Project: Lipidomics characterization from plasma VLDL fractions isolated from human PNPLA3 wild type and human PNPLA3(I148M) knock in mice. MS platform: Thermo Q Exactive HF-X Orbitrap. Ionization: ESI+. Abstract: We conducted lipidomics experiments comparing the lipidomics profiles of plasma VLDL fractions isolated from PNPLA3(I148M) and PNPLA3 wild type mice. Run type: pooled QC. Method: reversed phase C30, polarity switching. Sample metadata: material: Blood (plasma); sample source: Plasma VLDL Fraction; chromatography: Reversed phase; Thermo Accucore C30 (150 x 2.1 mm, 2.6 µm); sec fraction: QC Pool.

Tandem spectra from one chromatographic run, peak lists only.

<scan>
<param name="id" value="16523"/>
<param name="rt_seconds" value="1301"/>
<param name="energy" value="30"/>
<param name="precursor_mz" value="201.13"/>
<msms>
<Peak mz="167.13" intensity="91"/>
<Peak mz="144.10" intensity="85"/>
<Peak mz="81.51" intensity="100"/>
<Peak mz="72.05" intensity="80"/>
<Peak mz="69.80" intensity="83"/>
<Peak mz="65.92" intensity="98"/>
<Peak mz="57.50" intensity="88"/>
<Peak mz="56.74" intensity="91"/>
<Peak mz="55.78" intensity="83"/>
<Peak mz="52.42" intensity="86"/>
</msms>
</scan>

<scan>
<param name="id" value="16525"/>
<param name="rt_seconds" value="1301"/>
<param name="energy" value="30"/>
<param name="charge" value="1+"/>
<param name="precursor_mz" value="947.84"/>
<msms>
<Peak mz="351.44" intensity="27"/>
<Peak mz="346.61" intensity="29"/>
<Peak mz="301.49" intensity="100"/>
<Peak mz="265.08" intensity="27"/>
<Peak mz="175.51" intensity="24"/>
<Peak mz="150.27" intensity="29"/>
<Peak mz="117.45" intensity="24"/>
<Peak mz="72.05" intensity="52"/>
<Peak mz="71.20" intensity="26"/>
<Peak mz="71.13" intensity="33"/>
</msms>
</scan>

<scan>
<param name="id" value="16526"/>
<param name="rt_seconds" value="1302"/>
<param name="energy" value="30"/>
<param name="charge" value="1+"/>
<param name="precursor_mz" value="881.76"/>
<msms>
<Peak mz="811.82" intensity="55"/>
<Peak mz="799.19" intensity="65"/>
<Peak mz="789.66" intensity="62"/>
<Peak mz="335.27" intensity="59"/>
<Peak mz="249.44" intensity="55"/>
<Peak mz="224.55" intensity="93"/>
<Peak mz="224.54" intensity="100"/>
<Peak mz="177.37" intensity="55"/>
<Peak mz="166.28" intensity="60"/>
<Peak mz="80.80" intensity="69"/>
</msms>
</scan>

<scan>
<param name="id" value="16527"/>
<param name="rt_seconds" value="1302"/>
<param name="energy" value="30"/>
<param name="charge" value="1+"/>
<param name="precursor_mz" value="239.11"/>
<msms>
<Peak mz="224.83" intensity="100"/>
<Peak mz="148.55" intensity="44"/>
<Peak mz="133.47" intensity="43"/>
<Peak mz="130.94" intensity="43"/>
<Peak mz="110.99" intensity="48"/>
<Peak mz="80.42" intensity="47"/>
<Peak mz="79.82" intensity="43"/>
<Peak mz="77.30" intensity="43"/>
<Peak mz="75.38" intensity="55"/>
<Peak mz="68.13" intensity="51"/>
</msms>
</scan>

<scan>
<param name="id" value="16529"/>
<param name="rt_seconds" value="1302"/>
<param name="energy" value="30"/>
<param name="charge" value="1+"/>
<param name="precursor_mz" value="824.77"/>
<msms>
<Peak mz="754.89" intensity="37"/>
<Peak mz="729.87" intensity="37"/>
<Peak mz="550.49" intensity="38"/>
<Peak mz="472.29" intensity="35"/>
<Peak mz="301.50" intensity="47"/>
<Peak mz="301.48" intensity="100"/>
<Peak mz="110.86" intensity="36"/>
<Peak mz="103.39" intensity="39"/>
<Peak mz="71.60" intensity="36"/>
<Peak mz="68.77" intensity="40"/>
</msms>
</scan>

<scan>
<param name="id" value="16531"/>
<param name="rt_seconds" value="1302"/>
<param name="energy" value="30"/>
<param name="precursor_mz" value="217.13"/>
<msms>
<Peak mz="206.45" intensity="90"/>
<Peak mz="165.88" intensity="83"/>
<Peak mz="92.85" intensity="86"/>
<Peak mz="77.51" intensity="100"/>
<Peak mz="74.25" intensity="83"/>
<Peak mz="71.16" intensity="82"/>
<Peak mz="68.30" intensity="80"/>
<Peak mz="65.51" intensity="91"/>
<Peak mz="63.01" intensity="82"/>
<Peak mz="60.84" intensity="86"/>
</msms>
</scan>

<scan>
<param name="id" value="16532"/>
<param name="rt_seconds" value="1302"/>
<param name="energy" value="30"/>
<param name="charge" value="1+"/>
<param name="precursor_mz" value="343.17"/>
<msms>
<Peak mz="301.49" intensity="26"/>
<Peak mz="222.59" intensity="100"/>
<Peak mz="221.24" intensity="24"/>
<Peak mz="220.98" intensity="22"/>
<Peak mz="219.57" intensity="19"/>
<Peak mz="156.98" intensity="20"/>
<Peak mz="135.86" intensity="20"/>
<Peak mz="122.41" intensity="19"/>
<Peak mz="92.88" intensity="23"/>
<Peak mz="75.39" intensity="19"/>
</msms>
</scan>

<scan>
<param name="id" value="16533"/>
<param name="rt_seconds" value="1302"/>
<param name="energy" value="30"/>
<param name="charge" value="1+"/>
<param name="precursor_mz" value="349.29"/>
<msms>
<Peak mz="328.84" intensity="53"/>
<Peak mz="301.48" intensity="100"/>
<Peak mz="217.97" intensity="53"/>
<Peak mz="205.74" intensity="54"/>
<Peak mz="162.33" intensity="51"/>
<Peak mz="102.09" intensity="61"/>
<Peak mz="92.66" intensity="49"/>
<Peak mz="77.37" intensity="50"/>
<Peak mz="77.31" intensity="65"/>
<Peak mz="62.89" intensity="51"/>
</msms>
</scan>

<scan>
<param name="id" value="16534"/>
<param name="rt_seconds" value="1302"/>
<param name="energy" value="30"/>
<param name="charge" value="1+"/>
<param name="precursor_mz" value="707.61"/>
<msms>
<Peak mz="414.79" intensity="27"/>
<Peak mz="301.49" intensity="42"/>
<Peak mz="222.89" intensity="100"/>
<Peak mz="77.28" intensity="33"/>
<Peak mz="73.96" intensity="32"/>
<Peak mz="71.05" intensity="27"/>
<Peak mz="68.11" intensity="30"/>
<Peak mz="68.05" intensity="36"/>
<Peak mz="65.41" intensity="27"/>
<Peak mz="57.42" intensity="28"/>
</msms>
</scan>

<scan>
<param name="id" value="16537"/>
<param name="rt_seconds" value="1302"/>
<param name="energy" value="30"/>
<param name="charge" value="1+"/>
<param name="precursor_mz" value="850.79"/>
<msms>
<Peak mz="716.69" intensity="39"/>
<Peak mz="622.82" intensity="38"/>
<Peak mz="552.53" intensity="35"/>
<Peak mz="467.44" intensity="34"/>
<Peak mz="255.45" intensity="37"/>
<Peak mz="223.92" intensity="100"/>
<Peak mz="143.38" intensity="33"/>
<Peak mz="136.78" intensity="33"/>
<Peak mz="71.09" intensity="31"/>
<Peak mz="65.14" intensity="31"/>
</msms>
</scan>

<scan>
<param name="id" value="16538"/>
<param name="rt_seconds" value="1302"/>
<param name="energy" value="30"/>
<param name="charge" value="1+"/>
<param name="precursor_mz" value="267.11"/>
<msms>
<Peak mz="224.76" intensity="52"/>
<Peak mz="224.75" intensity="100"/>
<Peak mz="119.99" intensity="47"/>
<Peak mz="97.36" intensity="47"/>
<Peak mz="65.70" intensity="50"/>
<Peak mz="65.65" intensity="59"/>
<Peak mz="63.15" intensity="48"/>
<Peak mz="63.10" intensity="66"/>
<Peak mz="63.07" intensity="47"/>
<Peak mz="55.76" intensity="48"/>
</msms>
</scan>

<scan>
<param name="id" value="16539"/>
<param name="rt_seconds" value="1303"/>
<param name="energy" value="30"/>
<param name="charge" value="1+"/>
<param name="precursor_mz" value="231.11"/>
<msms>
<Peak mz="225.33" intensity="100"/>
<Peak mz="202.62" intensity="44"/>
<Peak mz="152.27" intensity="47"/>
<Peak mz="131.80" intensity="44"/>
<Peak mz="88.98" intensity="43"/>
<Peak mz="77.51" intensity="47"/>
<Peak mz="68.26" intensity="49"/>
<Peak mz="65.55" intensity="63"/>
<Peak mz="63.11" intensity="48"/>
<Peak mz="60.56" intensity="43"/>
</msms>
</scan>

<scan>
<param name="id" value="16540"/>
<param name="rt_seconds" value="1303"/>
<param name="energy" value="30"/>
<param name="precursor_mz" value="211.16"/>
<msms>
<Peak mz="174.95" intensity="93"/>
<Peak mz="135.34" intensity="76"/>
<Peak mz="104.09" intensity="85"/>
<Peak mz="72.88" intensity="88"/>
<Peak mz="72.24" intensity="86"/>
<Peak mz="71.06" intensity="85"/>
<Peak mz="65.52" intensity="98"/>
<Peak mz="65.49" intensity="79"/>
<Peak mz="63.00" intensity="95"/>
<Peak mz="62.97" intensity="100"/>
</msms>
</scan>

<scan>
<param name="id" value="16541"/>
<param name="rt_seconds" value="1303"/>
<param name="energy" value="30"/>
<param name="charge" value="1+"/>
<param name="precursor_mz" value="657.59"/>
<msms>
<Peak mz="541.04" intensity="35"/>
<Peak mz="498.99" intensity="39"/>
<Peak mz="301.49" intensity="100"/>
<Peak mz="145.49" intensity="34"/>
<Peak mz="85.36" intensity="46"/>
<Peak mz="74.80" intensity="38"/>
<Peak mz="74.70" intensity="39"/>
<Peak mz="58.82" intensity="42"/>
<Peak mz="58.82" intensity="34"/>
<Peak mz="56.61" intensity="36"/>
</msms>
</scan>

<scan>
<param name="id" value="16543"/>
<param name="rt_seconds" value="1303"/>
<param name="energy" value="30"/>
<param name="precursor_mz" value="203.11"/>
<msms>
<Peak mz="102.18" intensity="75"/>
<Peak mz="101.60" intensity="80"/>
<Peak mz="84.84" intensity="74"/>
<Peak mz="81.74" intensity="79"/>
<Peak mz="73.94" intensity="77"/>
<Peak mz="73.25" intensity="81"/>
<Peak mz="68.30" intensity="73"/>
<Peak mz="63.09" intensity="78"/>
<Peak mz="63.08" intensity="100"/>
<Peak mz="63.06" intensity="81"/>
</msms>
</scan>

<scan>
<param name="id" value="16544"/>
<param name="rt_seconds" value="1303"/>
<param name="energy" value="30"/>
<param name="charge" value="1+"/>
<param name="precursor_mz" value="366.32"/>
<msms>
<Peak mz="301.50" intensity="23"/>
<Peak mz="301.48" intensity="22"/>
<Peak mz="221.80" intensity="100"/>
<Peak mz="194.67" intensity="19"/>
<Peak mz="185.26" intensity="19"/>
<Peak mz="74.18" intensity="18"/>
<Peak mz="68.25" intensity="19"/>
<Peak mz="66.03" intensity="18"/>
<Peak mz="64.79" intensity="19"/>
<Peak mz="54.10" intensity="20"/>
</msms>
</scan>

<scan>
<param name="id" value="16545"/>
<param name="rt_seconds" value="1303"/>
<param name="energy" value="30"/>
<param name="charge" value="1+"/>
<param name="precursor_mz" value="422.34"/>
<msms>
<Peak mz="224.22" intensity="100"/>
<Peak mz="186.25" intensity="34"/>
<Peak mz="172.49" intensity="32"/>
<Peak mz="167.35" intensity="32"/>
<Peak mz="111.55" intensity="34"/>
<Peak mz="104.82" intensity="35"/>
<Peak mz="92.55" intensity="36"/>
<Peak mz="88.16" intensity="33"/>
<Peak mz="77.28" intensity="36"/>
<Peak mz="68.11" intensity="45"/>
</msms>
</scan>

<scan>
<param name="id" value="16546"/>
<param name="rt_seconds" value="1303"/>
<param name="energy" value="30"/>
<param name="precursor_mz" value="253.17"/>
<msms>
<Peak mz="225.14" intensity="100"/>
<Peak mz="174.59" intensity="42"/>
<Peak mz="173.97" intensity="46"/>
<Peak mz="154.17" intensity="50"/>
<Peak mz="90.21" intensity="43"/>
<Peak mz="77.12" intensity="42"/>
<Peak mz="68.10" intensity="48"/>
<Peak mz="65.33" intensity="46"/>
<Peak mz="62.85" intensity="42"/>
<Peak mz="62.73" intensity="43"/>
</msms>
</scan>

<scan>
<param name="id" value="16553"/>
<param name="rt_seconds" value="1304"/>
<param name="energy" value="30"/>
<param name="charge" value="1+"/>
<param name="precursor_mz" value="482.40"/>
<msms>
<Peak mz="301.49" intensity="54"/>
<Peak mz="242.25" intensity="31"/>
<Peak mz="235.83" intensity="37"/>
<Peak mz="221.34" intensity="68"/>
<Peak mz="221.32" intensity="100"/>
<Peak mz="157.74" intensity="28"/>
<Peak mz="152.44" intensity="27"/>
<Peak mz="87.60" intensity="29"/>
<Peak mz="79.90" intensity="27"/>
<Peak mz="69.00" intensity="29"/>
</msms>
</scan>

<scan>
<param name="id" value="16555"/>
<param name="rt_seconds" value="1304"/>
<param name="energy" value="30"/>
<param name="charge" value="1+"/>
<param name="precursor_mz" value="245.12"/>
<msms>
<Peak mz="221.56" intensity="85"/>
<Peak mz="190.84" intensity="82"/>
<Peak mz="183.32" intensity="88"/>
<Peak mz="134.02" intensity="89"/>
<Peak mz="81.06" intensity="100"/>
<Peak mz="68.32" intensity="91"/>
<Peak mz="67.46" intensity="87"/>
<Peak mz="63.07" intensity="83"/>
<Peak mz="63.04" intensity="90"/>
<Peak mz="51.57" intensity="83"/>
</msms>
</scan>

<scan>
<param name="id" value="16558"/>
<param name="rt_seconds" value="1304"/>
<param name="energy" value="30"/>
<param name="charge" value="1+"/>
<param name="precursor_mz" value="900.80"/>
<msms>
<Peak mz="658.55" intensity="51"/>
<Peak mz="537.39" intensity="48"/>
<Peak mz="338.26" intensity="48"/>
<Peak mz="301.48" intensity="47"/>
<Peak mz="259.80" intensity="47"/>
<Peak mz="225.52" intensity="100"/>
<Peak mz="102.10" intensity="50"/>
<Peak mz="97.15" intensity="50"/>
<Peak mz="96.61" intensity="51"/>
<Peak mz="71.02" intensity="46"/>
</msms>
</scan>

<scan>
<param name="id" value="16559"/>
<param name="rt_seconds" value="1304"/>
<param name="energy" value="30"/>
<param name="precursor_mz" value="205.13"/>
<msms>
<Peak mz="142.47" intensity="72"/>
<Peak mz="142.11" intensity="73"/>
<Peak mz="77.98" intensity="100"/>
<Peak mz="74.62" intensity="80"/>
<Peak mz="68.65" intensity="76"/>
<Peak mz="68.64" intensity="97"/>
<Peak mz="61.08" intensity="74"/>
<Peak mz="58.75" intensity="72"/>
<Peak mz="56.65" intensity="71"/>
<Peak mz="50.51" intensity="80"/>
</msms>
</scan>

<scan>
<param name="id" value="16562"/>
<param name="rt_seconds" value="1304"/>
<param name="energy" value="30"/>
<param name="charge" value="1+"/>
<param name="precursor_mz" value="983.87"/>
<msms>
<Peak mz="933.80" intensity="34"/>
<Peak mz="923.40" intensity="35"/>
<Peak mz="713.11" intensity="33"/>
<Peak mz="306.22" intensity="33"/>
<Peak mz="269.08" intensity="34"/>
<Peak mz="224.27" intensity="100"/>
<Peak mz="134.91" intensity="32"/>
<Peak mz="88.53" intensity="36"/>
<Peak mz="71.19" intensity="39"/>
<Peak mz="68.21" intensity="33"/>
</msms>
</scan>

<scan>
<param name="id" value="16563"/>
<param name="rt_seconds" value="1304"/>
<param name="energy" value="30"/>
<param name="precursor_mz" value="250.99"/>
<msms>
<Peak mz="241.85" intensity="94"/>
<Peak mz="120.49" intensity="90"/>
<Peak mz="115.11" intensity="90"/>
<Peak mz="90.05" intensity="100"/>
<Peak mz="84.63" intensity="87"/>
<Peak mz="74.20" intensity="87"/>
<Peak mz="73.98" intensity="86"/>
<Peak mz="68.36" intensity="99"/>
<Peak mz="68.30" intensity="85"/>
<Peak mz="63.04" intensity="85"/>
</msms>
</scan>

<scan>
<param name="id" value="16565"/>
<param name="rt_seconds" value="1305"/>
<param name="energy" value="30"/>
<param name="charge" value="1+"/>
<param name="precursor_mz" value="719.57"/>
<msms>
<Peak mz="634.83" intensity="55"/>
<Peak mz="567.91" intensity="56"/>
<Peak mz="421.21" intensity="61"/>
<Peak mz="301.48" intensity="100"/>
<Peak mz="250.75" intensity="51"/>
<Peak mz="78.02" intensity="56"/>
<Peak mz="66.99" intensity="52"/>
<Peak mz="66.05" intensity="51"/>
<Peak mz="61.10" intensity="50"/>
<Peak mz="61.07" intensity="54"/>
</msms>
</scan>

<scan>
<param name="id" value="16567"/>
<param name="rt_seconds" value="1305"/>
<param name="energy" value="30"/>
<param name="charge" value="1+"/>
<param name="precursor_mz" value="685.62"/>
<msms>
<Peak mz="311.43" intensity="19"/>
<Peak mz="304.25" intensity="18"/>
<Peak mz="301.48" intensity="24"/>
<Peak mz="221.91" intensity="100"/>
<Peak mz="215.50" intensity="19"/>
<Peak mz="180.35" intensity="18"/>
<Peak mz="130.26" intensity="19"/>
<Peak mz="93.08" intensity="19"/>
<Peak mz="84.80" intensity="19"/>
<Peak mz="77.52" intensity="22"/>
</msms>
</scan>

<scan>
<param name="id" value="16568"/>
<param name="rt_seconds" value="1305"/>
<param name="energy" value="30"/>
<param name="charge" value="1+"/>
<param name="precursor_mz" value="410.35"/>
<msms>
<Peak mz="348.19" intensity="44"/>
<Peak mz="225.62" intensity="100"/>
<Peak mz="171.02" intensity="44"/>
<Peak mz="84.44" intensity="45"/>
<Peak mz="71.03" intensity="43"/>
<Peak mz="70.94" intensity="45"/>
<Peak mz="68.10" intensity="50"/>
<Peak mz="68.09" intensity="49"/>
<Peak mz="68.08" intensity="43"/>
<Peak mz="62.93" intensity="42"/>
</msms>
</scan>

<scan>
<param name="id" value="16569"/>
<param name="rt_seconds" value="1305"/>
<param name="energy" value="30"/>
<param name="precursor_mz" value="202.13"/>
<msms>
<Peak mz="185.54" intensity="81"/>
<Peak mz="161.16" intensity="89"/>
<Peak mz="120.12" intensity="90"/>
<Peak mz="103.76" intensity="100"/>
<Peak mz="102.10" intensity="94"/>
<Peak mz="75.91" intensity="85"/>
<Peak mz="66.03" intensity="89"/>
<Peak mz="59.15" intensity="73"/>
<Peak mz="56.12" intensity="91"/>
</msms>
</scan>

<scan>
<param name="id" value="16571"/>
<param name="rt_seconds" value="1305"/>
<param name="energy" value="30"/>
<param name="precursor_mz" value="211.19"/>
<msms>
<Peak mz="202.81" intensity="75"/>
<Peak mz="186.73" intensity="86"/>
<Peak mz="161.38" intensity="85"/>
<Peak mz="157.76" intensity="76"/>
<Peak mz="157.59" intensity="90"/>
<Peak mz="75.78" intensity="79"/>
<Peak mz="68.71" intensity="85"/>
<Peak mz="66.06" intensity="100"/>
<Peak mz="61.07" intensity="76"/>
<Peak mz="50.91" intensity="80"/>
</msms>
</scan>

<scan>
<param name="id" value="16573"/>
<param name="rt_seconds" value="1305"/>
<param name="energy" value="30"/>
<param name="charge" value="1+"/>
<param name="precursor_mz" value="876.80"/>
<msms>
<Peak mz="781.15" intensity="22"/>
<Peak mz="736.87" intensity="20"/>
<Peak mz="530.69" intensity="23"/>
<Peak mz="310.85" intensity="21"/>
<Peak mz="301.49" intensity="30"/>
<Peak mz="222.07" intensity="100"/>
<Peak mz="217.42" intensity="20"/>
<Peak mz="81.07" intensity="30"/>
<Peak mz="74.20" intensity="22"/>
<Peak mz="62.88" intensity="22"/>
</msms>
</scan>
